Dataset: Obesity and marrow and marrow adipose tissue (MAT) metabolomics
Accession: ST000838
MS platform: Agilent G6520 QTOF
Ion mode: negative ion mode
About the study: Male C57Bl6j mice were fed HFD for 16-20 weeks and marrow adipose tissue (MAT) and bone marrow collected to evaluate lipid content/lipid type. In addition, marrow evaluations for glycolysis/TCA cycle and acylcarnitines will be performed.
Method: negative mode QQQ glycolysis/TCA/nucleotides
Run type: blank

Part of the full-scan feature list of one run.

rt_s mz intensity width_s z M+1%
1483 257.927 5.8e2 7 - -
1484 335.901 7.2e2 14 - -
1484 330.921 5.8e2 11 - -
1485 313.911 5.7e2 33 - -
1486 462.270 5.8e2 6 - -
1487 463.269 5.8e2 12 - -
1493 284.266 6.0e2 15 - -
1496 249.037 5.7e2 11 - -
1499 172.831 8.6e2 5 - -
1499 168.836 7.4e2 11 - -
1500 257.928 7.1e2 11 - -
1502 311.910 6.7e2 5 - -
1507 366.887 9.5e2 5 - -
1508 257.927 7.7e2 13 - -
1508 330.924 7.7e2 11 - -
1509 198.955 6.2e2 34 - -
1511 128.036 8.9e2 16 - -
1511 365.890 6.0e2 5 - -
1512 370.871 9.8e2 20 - -
1512 330.918 7.2e2 4 - -
1512 249.039 5.5e2 12 - -
1514 311.907 6.9e2 32 - -
1520 198.956 5.8e2 13 - -
1527 257.820 9.3e2 4 - -
1527 219.846 5.6e2 4 - -
1528 168.837 8.9e2 4 - -
1528 337.899 7.9e2 38 - -
1529 259.922 7.4e2 12 - -
1529 338.897 5.9e2 31 - -
1529 198.955 5.7e2 8 - -
1530 249.038 6.6e2 9 - -
1530 257.925 6.2e2 16 - -
1531 314.906 6.9e2 13 - -
1533 370.874 6.7e2 10 - -
1534 474.846 7.9e2 11 - -
1534 489.286 5.5e2 7 - -
1536 370.869 6.9e2 27 - -
1549 257.929 6.2e2 10 - -
1555 330.924 8.9e2 11 - -
1556 199.805 1.1e3 4 - -
